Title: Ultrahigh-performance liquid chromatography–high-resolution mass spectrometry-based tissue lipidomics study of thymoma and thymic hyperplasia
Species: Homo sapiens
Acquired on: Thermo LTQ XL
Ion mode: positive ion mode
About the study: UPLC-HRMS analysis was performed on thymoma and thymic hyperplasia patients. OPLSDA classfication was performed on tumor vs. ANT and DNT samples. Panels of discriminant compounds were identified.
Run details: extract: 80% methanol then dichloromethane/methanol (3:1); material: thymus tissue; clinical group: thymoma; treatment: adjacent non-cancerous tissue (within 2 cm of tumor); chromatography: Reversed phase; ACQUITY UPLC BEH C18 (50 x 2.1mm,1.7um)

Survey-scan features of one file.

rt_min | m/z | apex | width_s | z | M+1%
15.00 | 958.805 | 7.5e5 | 10 | 1 | 49
15.00 | 990.831 | 1.1e5 | 12 | 1 | 55
15.02 | 841.715 | 3.5e5 | 8 | 1 | 41
15.03 | 772.272 | 7.3e4 | 12 | - | -
15.07 | 885.662 | 7.4e4 | 9 | 1 | 45
15.07 | 974.747 | 7.3e4 | 7 | 1 | 45
15.08 | 815.701 | 1.0e7 | 8 | 1 | 53
15.10 | 622.612 | 2.4e5 | 6 | 1 | 33
15.11 | 648.628 | 5.1e5 | 12 | 1 | 39
15.11 | 886.748 | 7.6e4 | 18 | - | -
15.13 | 940.794 | 1.9e5 | 13 | 1 | 48
15.14 | 912.765 | 2.9e5 | 15 | 1 | 52
15.16 | 532.543 | 9.6e4 | 9 | 1 | 27
15.16 | 976.814 | 7.6e4 | 15 | - | -
15.18 | 121.122 | 3.6e5 | 4 | - | -
15.18 | 950.800 | 1.6e5 | 11 | 1 | 49
15.18 | 922.769 | 1.4e5 | 13 | 1 | 46
15.19 | 910.749 | 2.3e5 | 11 | 1 | 46
15.19 | 802.631 | 8.8e4 | 7 | 1 | 40
15.21 | 938.780 | 3.9e5 | 8 | 1 | 60
15.21 | 102.127 | 3.5e5 | 18 | - | -
15.21 | 906.259 | 1.7e5 | 6 | 1 | 85
15.23 | 121.122 | 3.6e5 | 3 | - | -
15.23 | 812.696 | 1.7e5 | 6 | 1 | 37
15.23 | 822.717 | 1.5e5 | 7 | 1 | 39
15.23 | 794.686 | 9.2e4 | 8 | 1 | 44
15.29 | 994.862 | 1.8e5 | 12 | 1 | 50
15.32 | 878.745 | 2.1e5 | 9 | 1 | 56
15.34 | 932.791 | 2.3e6 | 14 | 1 | 58
15.34 | 904.762 | 1.9e6 | 11 | 1 | 59
15.34 | 930.777 | 1.4e6 | 11 | 1 | 60
15.34 | 906.775 | 1.2e6 | 12 | 1 | 44
15.34 | 958.807 | 9.6e5 | 16 | 1 | 62
15.34 | 902.746 | 2.3e5 | 6 | 1 | 51
15.34 | 966.831 | 1.5e5 | 11 | 1 | 53
15.34 | 829.715 | 1.4e5 | 7 | 1 | 35
15.34 | 103.645 | 1.3e5 | 12 | 3 | 17
15.34 | 100.531 | 1.1e5 | 11 | 3 | 25
15.34 | 103.421 | 7.9e4 | 11 | - | -
15.34 | 1020.877 | 7.9e4 | 12 | 1 | 65
15.34 | 103.756 | 7.4e4 | 13 | - | -
15.36 | 928.760 | 1.8e5 | 7 | 1 | 53
15.36 | 992.847 | 1.3e5 | 12 | 1 | 63
15.37 | 960.820 | 5.8e5 | 13 | 1 | 47
15.42 | 888.765 | 8.0e5 | 14 | 1 | 49
15.42 | 121.122 | 3.9e5 | 17 | - | -
15.47 | 942.809 | 5.2e5 | 15 | 1 | 42
15.49 | 914.781 | 1.7e6 | 15 | 1 | 58
15.49 | 101.644 | 9.9e4 | 13 | - | -
15.49 | 132.101 | 8.9e4 | 424 | - | -
15.49 | 860.733 | 7.1e4 | 14 | 1 | 50
15.50 | 102.127 | 3.6e5 | 18 | - | -
15.50 | 846.292 | 1.7e5 | 8 | 1 | 65
15.53 | 886.751 | 9.2e5 | 14 | 1 | 56
15.55 | 940.797 | 1.1e6 | 13 | 1 | 62
15.55 | 912.766 | 7.5e5 | 14 | 1 | 60
15.55 | 121.122 | 4.1e5 | 10 | - | -
15.58 | 980.276 | 8.5e4 | 6 | 1 | 91
15.60 | 843.731 | 1.3e5 | 6 | 1 | 36
15.62 | 102.127 | 3.8e5 | 12 | - | -
15.62 | 650.644 | 1.6e5 | 6 | 1 | 38
15.67 | 934.804 | 4.7e5 | 11 | 1 | 36
15.67 | 906.776 | 3.3e5 | 10 | 1 | 43
15.70 | 919.814 | 4.7e5 | 12 | - | -
15.70 | 864.764 | 8.5e4 | 13 | 1 | 59
15.71 | 960.821 | 5.2e5 | 12 | 1 | 52
15.71 | 102.127 | 3.7e5 | 6 | - | -
15.73 | 890.780 | 1.2e6 | 16 | 1 | 53
15.75 | 101.868 | 1.4e5 | 15 | - | -
15.76 | 916.797 | 2.3e6 | 15 | 1 | 59
15.78 | 121.122 | 4.4e5 | 9 | - | -
15.78 | 101.979 | 7.9e4 | 15 | - | -
15.83 | 862.749 | 1.4e5 | 15 | 1 | 46
15.84 | 888.767 | 1.3e6 | 14 | 1 | 61
15.86 | 942.812 | 1.2e6 | 16 | 1 | 64
15.86 | 915.785 | 5.4e5 | 15 | - | -
15.86 | 121.122 | 4.4e5 | 9 | - | -
15.86 | 102.127 | 3.8e5 | 4 | - | -
15.86 | 920.310 | 1.8e5 | 8 | 1 | 80
15.88 | 102.091 | 7.4e4 | 111 | - | -
15.99 | 844.737 | 7.3e4 | 7 | 1 | 42
16.01 | 816.706 | 8.6e4 | 7 | 1 | 43
16.03 | 892.795 | 3.6e5 | 11 | 1 | 43
16.04 | 918.812 | 1.2e6 | 15 | 1 | 56
16.04 | 102.127 | 4.4e5 | 13 | - | -
16.06 | 121.122 | 4.3e5 | 9 | - | -
16.09 | 842.722 | 8.2e4 | 7 | 1 | 46
16.11 | 944.828 | 8.2e5 | 17 | 1 | 59
16.13 | 868.738 | 1.4e5 | 7 | 1 | 42
16.15 | 894.756 | 7.1e5 | 7 | 1 | 59
16.15 | 922.786 | 5.0e5 | 7 | 1 | 59
16.15 | 103.111 | 1.0e5 | 103 | - | -
16.16 | 994.329 | 1.7e5 | 7 | 1 | 85
16.20 | 102.127 | 4.3e5 | 4 | - | -
16.20 | 121.122 | 4.2e5 | 4 | - | -
16.25 | 102.127 | 4.7e5 | 5 | - | -
16.26 | 174.160 | 1.1e5 | 85 | - | -
16.26 | 436.341 | 7.2e4 | 33 | 1 | 17
16.30 | 794.722 | 1.9e5 | 8 | 1 | 35
16.30 | 920.769 | 7.1e4 | 6 | 1 | 51
